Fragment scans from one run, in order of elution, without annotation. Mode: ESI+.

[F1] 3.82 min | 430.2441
(81.069,128)
(99.051,162)
(115.037,112)
(123.062,139)
(123.080,63)
(123.119,283)
(142.043,83)
(159.067,297)
(161.138,88)
(166.048,135)
(176.092,121)
(181.971,108)
(211.146,94)
(213.019,103)
(216.126,1000)
(217.122,117)
(218.076,92)
(218.123,108)
(219.081,103)
(234.965,130)
(242.138,133)
(255.137,119)
(257.125,106)
(272.883,88)
(274.899,94)
(275.028,90)
(311.201,162)
(321.785,72)
(327.084,61)
(331.224,83)
(334.855,54)
(344.830,101)
(364.728,97)
(370.885,67)
(371.191,63)
(374.192,90)

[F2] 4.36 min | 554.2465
(105.073,42)
(126.023,57)
(133.104,45)
(143.088,63)
(148.006,42)
(155.082,41)
(163.987,52)
(193.133,48)
(208.069,54)
(253.153,48)
(280.128,69)
(298.159,42)
(307.056,43)
(320.250,45)
(329.962,52)
(343.800,59)
(371.424,50)
(403.183,50)
(410.243,63)
(411.254,48)
(443.198,44)
(462.191,42)
(500.204,99)
(513.751,56)
(514.186,57)
(516.190,46)
(518.225,108)
(518.284,48)
(534.219,55)
(536.240,360)
(537.237,128)
(538.194,59)
(539.250,44)
(546.257,56)
(552.229,136)
(554.247,1000)

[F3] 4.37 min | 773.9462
(81.068,44)
(126.023,131)
(208.069,34)
(227.184,33)
(258.111,32)
(272.998,34)
(323.205,34)
(327.202,32)
(337.257,50)
(355.261,77)
(376.888,39)
(389.255,46)
(451.290,34)
(462.270,182)
(463.271,103)
(463.331,54)
(464.265,70)
(478.261,51)
(480.279,1000)
(480.357,53)
(481.280,302)
(482.277,138)
(482.359,36)
(483.268,50)
(496.276,78)
(498.285,191)
(499.292,138)
(500.313,39)
(501.305,34)
(514.278,94)
(515.286,40)
(516.297,243)
(517.302,65)
(517.868,36)
(518.290,51)
(771.376,35)

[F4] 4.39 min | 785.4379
(283.180,141)
(321.243,172)
(442.311,135)
(452.917,132)
(454.263,177)
(455.124,186)
(462.265,518)
(465.277,158)
(474.195,161)
(479.269,146)
(480.279,1000)
(481.190,149)
(481.276,420)
(481.486,130)
(482.277,127)
(483.307,163)
(484.254,183)
(496.271,152)
(498.283,284)
(499.318,330)
(504.274,180)
(514.282,214)
(516.293,287)
(517.297,251)
(519.756,152)
(520.270,262)
(526.266,200)
(534.311,172)
(536.265,214)
(538.277,738)
(539.280,237)
(541.274,127)
(542.292,192)
(542.537,144)
(554.244,237)
(560.260,152)

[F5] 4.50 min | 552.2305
(56.064,113)
(133.971,98)
(148.003,185)
(229.166,89)
(237.127,81)
(267.976,79)
(279.177,85)
(281.240,105)
(295.118,81)
(298.011,74)
(316.154,91)
(335.233,104)
(349.080,85)
(369.194,72)
(371.267,104)
(400.263,85)
(404.733,133)
(412.260,87)
(427.220,83)
(428.235,102)
(437.291,76)
(478.812,85)
(499.207,72)
(500.229,144)
(508.219,83)
(508.255,94)
(516.507,92)
(518.246,115)
(520.250,72)
(526.630,98)
(534.219,205)
(536.184,109)
(536.231,165)
(536.267,157)
(537.244,74)
(552.227,1000)

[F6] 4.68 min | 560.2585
(115.968,73)
(117.051,110)
(148.011,96)
(181.081,87)
(184.106,80)
(215.180,83)
(242.155,103)
(256.163,96)
(264.085,100)
(278.095,82)
(281.230,83)
(293.849,77)
(337.241,91)
(338.268,98)
(339.261,72)
(341.104,116)
(353.173,108)
(361.009,108)
(374.164,82)
(380.292,77)
(397.313,73)
(411.306,72)
(415.145,80)
(430.530,83)
(462.268,185)
(464.287,158)
(492.282,108)
(500.211,72)
(516.179,96)
(517.099,95)
(524.245,77)
(542.222,75)
(552.201,77)
(554.245,90)
(558.244,368)
(560.258,1000)

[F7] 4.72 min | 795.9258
(227.133,104)
(247.105,96)
(276.176,149)
(285.110,94)
(337.251,161)
(351.737,96)
(355.254,90)
(413.276,84)
(444.039,119)
(446.417,119)
(462.269,1000)
(463.270,272)
(464.268,131)
(479.265,90)
(480.276,458)
(480.375,92)
(481.284,229)
(498.283,399)
(499.281,92)
(501.217,90)
(516.299,364)
(517.317,96)
(518.308,115)
(520.280,104)
(526.872,104)
(533.324,135)
(534.410,108)
(535.343,119)
(538.284,511)
(539.282,305)
(539.356,90)
(540.292,200)
(541.288,88)
(554.245,125)
(560.373,96)
(651.533,123)

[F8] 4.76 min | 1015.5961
(133.101,49)
(139.820,49)
(262.724,49)
(307.208,51)
(320.237,47)
(337.250,84)
(338.259,55)
(340.164,50)
(354.175,48)
(401.998,44)
(428.383,52)
(432.768,71)
(453.683,52)
(462.152,51)
(462.266,977)
(462.342,44)
(463.270,282)
(464.276,226)
(465.279,73)
(480.276,941)
(480.394,74)
(481.284,270)
(482.279,178)
(483.283,116)
(498.289,1000)
(499.290,321)
(499.362,49)
(500.290,101)
(501.345,45)
(502.191,46)
(516.298,466)
(517.304,179)
(518.299,70)
(520.295,51)
(1001.602,49)
(1015.589,89)

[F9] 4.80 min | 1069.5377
(239.831,130)
(417.656,130)
(446.304,123)
(462.266,361)
(465.283,127)
(480.273,354)
(481.284,326)
(498.283,278)
(516.294,278)
(517.301,220)
(518.313,144)
(533.316,174)
(538.279,1000)
(539.279,215)
(539.356,139)
(540.251,137)
(540.299,120)
(554.247,199)
(561.340,132)
(572.246,123)
(668.831,146)
(768.860,141)
(814.937,134)
(862.104,132)
(1032.606,155)
(1033.525,153)
(1033.596,227)
(1034.511,442)
(1034.572,243)
(1040.576,127)
(1051.526,278)
(1051.609,148)
(1052.541,137)
(1053.571,449)
(1054.591,278)
(1061.540,139)

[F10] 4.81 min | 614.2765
(108.976,171)
(126.022,381)
(180.105,166)
(199.152,139)
(225.166,154)
(228.189,135)
(228.994,142)
(337.247,665)
(337.278,311)
(337.325,147)
(338.242,135)
(338.337,166)
(355.253,171)
(448.229,152)
(453.967,142)
(460.721,139)
(462.088,135)
(462.266,1000)
(462.314,264)
(463.272,313)
(481.274,135)
(498.290,225)
(516.163,130)
(519.814,188)
(536.200,176)
(538.193,130)
(554.245,790)
(554.342,218)
(555.244,721)
(561.295,139)
(570.223,139)
(572.218,149)
(572.238,240)
(572.248,372)
(573.223,171)
(576.259,144)

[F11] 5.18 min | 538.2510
(45.955,121)
(86.096,81)
(140.069,60)
(148.003,75)
(155.010,65)
(163.984,65)
(186.085,76)
(190.115,78)
(191.103,60)
(227.124,82)
(227.196,57)
(232.088,75)
(289.004,60)
(295.142,61)
(321.282,62)
(325.177,69)
(326.139,61)
(407.309,72)
(423.727,71)
(453.209,67)
(464.291,65)
(467.260,67)
(481.264,75)
(486.265,100)
(487.261,69)
(487.955,94)
(499.376,81)
(503.238,78)
(505.266,92)
(505.418,61)
(516.588,68)
(520.237,182)
(521.225,67)
(522.242,75)
(532.550,62)
(538.249,1000)

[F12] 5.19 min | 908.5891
(175.150,65)
(213.082,51)
(237.158,48)
(241.200,57)
(339.271,62)
(353.251,53)
(370.169,53)
(382.217,48)
(383.201,56)
(403.315,56)
(429.261,56)
(463.255,56)
(464.284,1000)
(465.286,346)
(466.289,131)
(467.283,84)
(468.292,67)
(480.954,56)
(481.312,71)
(482.291,328)
(482.372,53)
(483.294,192)
(483.456,48)
(484.287,77)
(489.260,58)
(499.207,50)
(500.307,193)
(500.714,73)
(523.283,48)
(544.268,66)
(551.664,55)
(610.385,49)
(612.129,63)
(620.197,56)
(686.206,49)
(711.810,51)

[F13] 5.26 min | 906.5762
(102.101,63)
(184.079,71)
(227.934,76)
(308.091,67)
(314.135,64)
(371.260,60)
(426.152,85)
(431.264,89)
(431.297,122)
(440.198,97)
(456.151,88)
(460.316,64)
(464.282,1000)
(465.286,231)
(465.337,67)
(466.216,97)
(466.277,64)
(466.318,80)
(467.281,132)
(480.269,69)
(482.290,250)
(483.294,138)
(484.285,116)
(497.215,67)
(500.304,481)
(503.301,59)
(522.283,88)
(538.265,67)
(544.260,92)
(545.277,60)
(545.309,72)
(560.222,60)
(809.126,69)
(813.123,81)
(821.807,73)
(867.284,73)

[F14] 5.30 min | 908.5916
(90.066,77)
(126.026,65)
(135.117,70)
(170.854,63)
(177.165,57)
(317.123,81)
(339.263,128)
(353.177,66)
(383.200,68)
(383.247,65)
(462.998,68)
(463.289,73)
(464.279,1000)
(465.289,130)
(466.279,105)
(468.515,57)
(470.190,57)
(482.293,204)
(483.297,98)
(483.577,65)
(486.142,57)
(499.291,75)
(500.306,441)
(501.271,63)
(501.309,108)
(502.289,68)
(517.207,70)
(527.200,79)
(544.255,56)
(624.500,71)
(681.200,61)
(706.631,96)
(735.540,84)
(809.334,68)
(882.836,62)
(888.942,80)

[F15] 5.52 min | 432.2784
(79.055,95)
(95.086,116)
(97.103,123)
(109.103,90)
(113.073,125)
(133.964,90)
(136.953,114)
(150.098,120)
(199.051,97)
(201.161,105)
(206.098,123)
(214.172,90)
(229.124,138)
(233.189,99)
(251.089,97)
(263.111,95)
(269.178,105)
(273.198,97)
(277.204,112)
(278.835,97)
(281.113,88)
(281.253,112)
(296.893,99)
(300.108,138)
(309.156,153)
(313.125,153)
(355.265,103)
(360.828,129)
(369.420,108)
(372.172,101)
(377.131,133)
(391.003,88)
(399.222,90)
(416.211,116)
(429.182,116)
(432.282,1000)

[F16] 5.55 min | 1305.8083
(431.281,56)
(432.276,43)
(482.341,43)
(486.274,32)
(488.987,35)
(489.235,485)
(489.309,33)
(490.238,88)
(491.230,241)
(492.274,54)
(671.399,37)
(716.862,33)
(758.341,33)
(770.581,33)
(806.256,35)
(824.693,38)
(835.534,33)
(839.565,441)
(839.648,48)
(840.569,300)
(841.570,122)
(842.567,55)
(861.550,105)
(862.550,64)
(863.613,35)
(879.554,34)
(880.529,32)
(894.549,55)
(895.576,37)
(897.522,1000)
(897.656,38)
(898.526,586)
(899.521,464)
(899.693,47)
(900.519,243)
(901.532,81)

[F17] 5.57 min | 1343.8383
(431.276,29)
(481.661,34)
(491.214,36)
(526.310,50)
(529.243,51)
(530.249,32)
(532.212,51)
(558.309,35)
(668.574,37)
(727.327,34)
(824.111,31)
(838.243,34)
(839.562,1000)
(839.707,43)
(840.566,459)
(840.723,36)
(840.794,33)
(841.566,111)
(841.681,35)
(842.565,71)
(844.875,32)
(858.466,33)
(871.492,39)
(893.470,36)
(915.921,30)
(932.470,36)
(936.562,38)
(937.305,42)
(937.467,47)
(937.534,105)
(937.609,81)
(938.534,44)
(939.527,45)
(1059.456,47)
(1095.525,39)
(1249.877,30)

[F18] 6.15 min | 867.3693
(184.068,82)
(187.147,80)
(223.127,77)
(340.160,68)
(367.324,93)
(407.228,68)
(412.758,101)
(431.074,66)
(436.227,118)
(436.747,82)
(437.199,82)
(438.202,112)
(440.222,72)
(448.683,64)
(453.164,1000)
(453.695,66)
(454.171,340)
(454.258,94)
(454.513,68)
(455.163,120)
(456.156,88)
(503.145,71)
(511.023,68)
(543.059,85)
(561.850,71)
(575.178,72)
(575.240,83)
(657.038,99)
(662.046,69)
(688.722,72)
(707.990,68)
(748.541,69)
(766.529,104)
(770.034,90)
(800.986,86)
(830.943,80)

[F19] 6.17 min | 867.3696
(164.925,48)
(212.885,53)
(231.011,44)
(242.074,38)
(253.134,53)
(253.210,43)
(276.054,37)
(298.862,46)
(336.971,42)
(344.154,53)
(356.093,47)
(397.821,41)
(405.389,51)
(408.967,41)
(409.273,40)
(437.190,44)
(452.122,36)
(453.107,43)
(453.168,1000)
(453.259,75)
(453.996,43)
(454.169,238)
(455.168,118)
(456.166,114)
(489.172,61)
(513.872,38)
(538.701,44)
(553.047,41)
(554.258,46)
(570.602,39)
(576.629,46)
(607.005,46)
(627.007,42)
(633.910,38)
(684.571,46)
(684.681,42)

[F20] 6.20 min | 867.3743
(79.057,32)
(197.079,27)
(260.968,30)
(277.181,26)
(310.237,26)
(323.005,22)
(365.199,23)
(374.242,37)
(379.296,21)
(383.851,28)
(395.145,29)
(424.509,24)
(431.153,30)
(436.050,24)
(437.193,97)
(449.358,29)
(450.877,23)
(451.992,27)
(452.381,27)
(452.843,35)
(453.167,1000)
(453.800,23)
(454.170,274)
(455.169,149)
(456.184,42)
(456.708,27)
(457.188,29)
(471.995,30)
(499.474,24)
(546.192,23)
(609.163,27)
(620.247,21)
(636.203,27)
(705.207,28)
(754.237,26)
(833.319,30)

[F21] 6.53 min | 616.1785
(133.082,108)
(170.024,94)
(181.946,98)
(184.073,82)
(184.875,101)
(199.074,75)
(221.897,75)
(244.872,96)
(277.155,98)
(293.206,77)
(296.811,82)
(313.034,92)
(319.219,92)
(333.169,80)
(337.103,98)
(343.130,82)
(343.193,106)
(349.868,124)
(354.093,84)
(375.154,134)
(380.753,73)
(427.249,80)
(429.240,84)
(434.292,94)
(435.739,103)
(437.304,80)
(471.067,75)
(480.271,106)
(502.188,77)
(510.301,103)
(557.164,335)
(558.163,87)
(559.180,86)
(562.182,79)
(614.178,223)
(616.176,1000)

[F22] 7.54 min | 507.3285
(94.073,82)
(95.086,80)
(98.037,91)
(121.064,97)
(132.064,88)
(142.062,88)
(147.117,77)
(163.099,88)
(166.096,108)
(169.091,100)
(171.075,77)
(176.079,73)
(185.107,97)
(200.098,77)
(213.108,89)
(247.057,107)
(248.942,74)
(292.902,69)
(294.183,82)
(303.183,99)
(315.126,105)
(315.193,151)
(316.210,76)
(322.269,66)
(335.229,73)
(339.168,89)
(355.242,99)
(367.321,93)
(390.209,68)
(403.215,66)
(420.185,66)
(421.181,86)
(422.222,74)
(458.292,68)
(505.368,83)
(507.329,1000)

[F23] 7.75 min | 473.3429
(81.072,126)
(115.904,120)
(124.088,128)
(125.975,88)
(139.027,103)
(147.120,137)
(164.917,124)
(174.062,96)
(178.167,103)
(184.079,128)
(188.057,122)
(193.158,103)
(202.032,111)
(203.986,141)
(217.085,100)
(221.084,88)
(227.136,126)
(231.120,154)
(270.929,94)
(281.160,90)
(301.242,100)
(301.984,92)
(306.885,105)
(310.283,137)
(313.171,100)
(325.142,132)
(360.266,94)
(361.977,94)
(362.280,130)
(371.290,90)
(375.254,88)
(389.350,132)
(393.137,94)
(403.914,135)
(409.816,92)
(473.344,1000)

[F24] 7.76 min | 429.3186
(96.926,65)
(97.103,119)
(125.060,116)
(132.107,116)
(133.085,105)
(148.117,109)
(149.026,105)
(149.060,81)
(165.094,100)
(185.100,88)
(197.126,68)
(199.166,68)
(213.146,75)
(221.122,84)
(224.025,93)
(243.205,93)
(261.125,107)
(262.106,84)
(267.127,95)
(273.175,86)
(298.914,95)
(300.863,67)
(315.151,61)
(324.326,198)
(325.337,96)
(327.077,91)
(347.163,75)
(357.224,102)
(371.126,91)
(383.322,86)
(389.068,82)
(389.331,81)
(399.468,88)
(420.097,91)
(427.245,95)
(429.320,1000)

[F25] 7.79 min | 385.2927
(85.070,112)
(94.077,98)
(105.069,62)
(107.090,90)
(109.103,86)
(137.004,90)
(138.839,89)
(147.081,37)
(148.081,78)
(149.115,67)
(163.153,79)
(168.054,55)
(168.185,98)
(184.983,115)
(185.110,45)
(209.160,95)
(219.028,53)
(229.069,50)
(242.099,69)
(253.134,56)
(259.169,61)
(268.099,53)
(270.873,55)
(273.072,83)
(274.237,120)
(293.028,40)
(311.189,67)
(315.186,36)
(320.121,50)
(324.321,315)
(325.328,70)
(327.083,62)
(341.199,89)
(383.075,73)
(385.292,1000)

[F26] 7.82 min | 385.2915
(85.029,60)
(85.108,78)
(97.065,75)
(135.115,73)
(151.115,61)
(151.905,61)
(159.113,51)
(173.127,52)
(175.152,49)
(176.082,67)
(200.971,52)
(205.095,43)
(217.052,58)
(227.145,40)
(230.159,39)
(238.113,38)
(254.803,40)
(255.114,53)
(285.184,58)
(289.081,49)
(311.172,44)
(317.161,51)
(322.819,49)
(324.323,272)
(329.196,50)
(346.244,64)
(361.246,64)
(371.178,50)
(385.293,1000)

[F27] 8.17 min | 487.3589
(124.097,110)
(140.081,89)
(148.018,92)
(164.930,89)
(185.893,52)
(200.971,108)
(207.058,77)
(209.215,63)
(228.126,94)
(233.185,59)
(245.062,56)
(261.176,89)
(261.961,99)
(263.191,66)
(275.192,127)
(282.127,83)
(292.236,75)
(301.787,153)
(309.166,67)
(319.055,56)
(325.156,80)
(360.224,85)
(365.099,55)
(386.175,85)
(421.185,56)
(423.211,64)
(425.111,63)
(431.272,56)
(435.145,106)
(439.189,52)
(443.268,78)
(457.340,55)
(466.272,74)
(478.299,113)
(485.302,56)
(487.358,1000)

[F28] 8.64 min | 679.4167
(121.035,40)
(125.004,49)
(139.074,33)
(143.011,33)
(159.028,34)
(164.922,49)
(169.032,31)
(177.107,34)
(177.125,53)
(184.072,599)
(185.078,38)
(196.075,31)
(201.109,33)
(241.824,34)
(267.137,53)
(268.130,38)
(269.125,33)
(279.150,52)
(329.243,31)
(349.235,46)
(363.081,38)
(364.294,33)
(376.936,35)
(411.854,38)
(421.372,35)
(445.904,34)
(487.160,32)
(528.300,39)
(534.271,34)
(554.417,31)
(570.226,33)
(583.268,40)
(590.105,36)
(614.437,33)
(677.394,51)
(679.417,1000)

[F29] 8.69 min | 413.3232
(77.041,84)
(93.071,61)
(102.053,61)
(106.973,90)
(121.103,75)
(125.022,61)
(138.065,63)
(139.853,71)
(145.099,61)
(147.038,79)
(153.052,125)
(161.146,67)
(167.010,67)
(172.056,65)
(181.017,116)
(182.115,83)
(194.839,88)
(214.179,67)
(218.867,61)
(228.264,73)
(231.129,94)
(231.208,86)
(278.155,60)
(289.244,61)
(326.315,91)
(328.077,82)
(352.356,54)
(369.202,72)
(371.156,93)
(374.230,60)
(374.276,59)
(377.131,63)
(397.420,69)
(407.329,59)
(408.329,63)
(413.323,1000)

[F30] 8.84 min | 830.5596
(56.989,76)
(104.112,78)
(129.866,85)
(146.980,209)
(171.153,81)
(184.073,1000)
(243.084,85)
(305.987,90)
(306.992,82)
(340.285,101)
(396.248,83)
(399.201,79)
(437.138,85)
(477.403,83)
(499.371,102)
(504.394,98)
(567.392,81)
(645.483,112)
(647.499,137)
(647.641,98)
(648.496,97)
(648.566,85)
(649.502,94)
(651.526,108)
(670.528,79)
(713.348,81)
(741.071,92)
(771.397,85)
(771.483,107)
(789.747,101)
(808.588,78)
(826.503,97)
(827.500,78)
(828.415,97)
(828.527,190)
(830.561,253)

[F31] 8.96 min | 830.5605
(86.098,42)
(98.996,43)
(107.084,40)
(121.104,41)
(123.045,40)
(125.006,47)
(184.075,1000)
(185.082,40)
(189.168,43)
(284.880,50)
(305.980,66)
(310.021,42)
(311.324,40)
(335.292,41)
(366.781,49)
(395.233,46)
(399.179,40)
(445.323,40)
(449.216,39)
(482.225,42)
(526.319,43)
(537.365,38)
(537.462,52)
(548.384,43)
(562.112,43)
(625.770,52)
(647.503,39)
(651.367,44)
(651.542,67)
(709.501,44)
(726.482,40)
(769.486,46)
(771.491,60)
(828.529,54)
(828.629,39)
(830.556,94)

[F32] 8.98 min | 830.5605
(104.108,83)
(117.073,117)
(133.083,94)
(146.985,88)
(174.084,84)
(184.074,1000)
(184.120,79)
(185.078,121)
(208.003,73)
(215.142,101)
(250.208,82)
(263.163,69)
(268.214,71)
(293.230,76)
(305.977,114)
(341.312,110)
(389.296,69)
(392.180,71)
(406.103,71)
(448.348,69)
(493.248,90)
(521.399,84)
(544.652,79)
(546.295,80)
(548.407,68)
(557.423,68)
(568.208,78)
(645.470,73)
(647.500,93)
(651.531,94)
(652.539,90)
(771.481,94)
(812.547,69)
(828.418,95)
(828.550,109)
(830.564,151)

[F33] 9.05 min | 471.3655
(123.040,129)
(133.082,129)
(139.149,123)
(140.068,153)
(140.882,134)
(143.080,123)
(151.098,337)
(182.894,156)
(190.098,123)
(197.011,167)
(207.101,159)
(209.080,159)
(209.128,123)
(227.205,151)
(247.129,178)
(278.825,197)
(284.124,153)
(295.152,126)
(333.314,156)
(335.178,156)
(335.284,156)
(353.259,219)
(371.232,222)
(373.234,131)
(376.193,140)
(377.181,142)
(393.144,175)
(408.360,131)
(411.314,126)
(411.390,170)
(419.359,140)
(425.328,153)
(427.310,126)
(455.216,162)
(455.327,156)
(471.365,1000)

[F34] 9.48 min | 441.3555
(79.053,153)
(82.920,105)
(93.071,162)
(95.084,110)
(97.106,160)
(119.086,136)
(123.120,126)
(130.159,138)
(137.060,129)
(151.113,129)
(164.928,119)
(167.033,160)
(184.071,95)
(185.010,107)
(189.159,103)
(197.098,100)
(223.090,105)
(229.100,103)
(251.133,103)
(260.133,131)
(261.250,105)
(262.866,136)
(263.243,115)
(277.204,129)
(280.241,117)
(314.181,167)
(315.260,160)
(328.192,138)
(333.296,117)
(345.428,134)
(359.379,98)
(363.859,117)
(379.157,146)
(389.334,143)
(438.500,112)
(441.353,1000)

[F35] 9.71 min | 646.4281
(86.100,106)
(133.094,67)
(135.043,65)
(137.109,97)
(160.105,64)
(216.147,67)
(234.148,246)
(235.157,88)
(236.164,97)
(255.213,80)
(262.143,138)
(263.117,67)
(263.153,64)
(279.157,76)
(292.192,72)
(293.097,79)
(298.158,79)
(305.170,64)
(336.224,72)
(371.191,71)
(392.222,66)
(447.148,68)
(459.230,71)
(472.263,72)
(474.277,146)
(494.245,69)
(534.302,205)
(546.373,64)
(559.432,74)
(577.446,65)
(586.410,191)
(587.414,105)
(605.503,76)
(614.374,65)
(644.421,116)
(646.428,1000)

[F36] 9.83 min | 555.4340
(92.061,177)
(107.046,205)
(149.113,142)
(162.127,192)
(166.096,133)
(176.105,140)
(185.129,157)
(190.121,358)
(191.130,186)
(192.127,144)
(197.080,194)
(206.114,210)
(208.133,255)
(216.098,159)
(218.118,214)
(226.141,135)
(234.112,389)
(235.111,142)
(236.129,773)
(237.134,205)
(252.121,542)
(253.126,223)
(254.139,1000)
(255.185,168)
(258.069,142)
(260.104,153)
(303.151,533)
(385.218,225)
(386.222,135)
(408.087,146)
(415.752,153)
(439.222,190)
(446.255,135)
(498.359,183)
(552.634,155)
(553.364,229)

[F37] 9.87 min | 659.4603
(95.101,52)
(97.109,53)
(107.020,52)
(124.088,217)
(125.077,56)
(142.072,61)
(147.062,53)
(167.100,67)
(191.108,60)
(197.076,96)
(203.124,83)
(229.124,56)
(261.122,62)
(270.143,63)
(307.215,81)
(319.024,63)
(353.206,125)
(366.191,57)
(375.187,57)
(381.271,81)
(413.274,159)
(417.265,119)
(431.306,59)
(443.339,70)
(465.331,139)
(474.356,58)
(487.318,57)
(544.410,56)
(547.339,149)
(548.334,107)
(577.447,94)
(599.442,159)
(600.449,82)
(657.367,65)
(657.468,62)
(659.460,1000)

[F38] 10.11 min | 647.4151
(136.117,138)
(175.136,111)
(184.076,121)
(187.063,119)
(204.071,109)
(205.155,115)
(208.115,131)
(211.140,138)
(221.142,121)
(236.139,117)
(247.117,142)
(253.147,129)
(263.133,117)
(264.269,117)
(277.098,115)
(279.120,123)
(281.140,155)
(291.196,115)
(295.183,117)
(364.245,134)
(376.919,109)
(387.219,123)
(389.138,104)
(392.295,127)
(395.204,109)
(432.152,111)
(442.302,123)
(475.262,192)
(479.221,111)
(536.295,104)
(538.332,173)
(549.621,115)
(644.452,131)
(644.514,113)
(644.559,127)
(645.492,1000)

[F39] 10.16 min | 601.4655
(123.041,60)
(124.123,71)
(127.153,93)
(133.069,61)
(133.981,63)
(140.063,91)
(158.135,60)
(181.079,93)
(203.105,61)
(205.115,69)
(205.192,68)
(215.139,74)
(226.882,83)
(242.056,79)
(257.157,71)
(257.218,72)
(261.987,69)
(284.822,80)
(300.291,67)
(322.131,67)
(354.292,65)
(373.435,61)
(427.229,89)
(429.323,76)
(433.360,65)
(479.338,64)
(520.409,84)
(522.979,65)
(540.267,75)
(545.171,61)
(554.367,83)
(598.349,71)
(598.435,79)
(599.432,124)
(599.600,71)
(601.462,1000)

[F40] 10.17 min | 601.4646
(90.090,85)
(123.118,67)
(124.091,105)
(125.129,80)
(142.957,74)
(177.094,92)
(197.007,73)
(197.076,68)
(222.155,74)
(255.115,81)
(265.079,64)
(277.170,81)
(279.218,68)
(287.159,74)
(321.169,95)
(331.138,63)
(333.177,81)
(358.156,70)
(375.251,73)
(375.331,81)
(378.179,68)
(401.147,64)
(419.271,91)
(421.260,149)
(433.878,70)
(457.333,63)
(483.304,87)
(486.372,68)
(543.377,85)
(556.944,67)
(558.432,80)
(561.325,91)
(599.382,87)
(599.532,81)
(599.624,64)
(601.463,1000)

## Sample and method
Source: Mus musculus
Mass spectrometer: maXis
Genotype: specific pathogen free
Method: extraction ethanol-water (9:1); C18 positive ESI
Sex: female
Health: healthy
Extract: ethanol-water (9:1)
Title: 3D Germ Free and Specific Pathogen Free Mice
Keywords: mouse
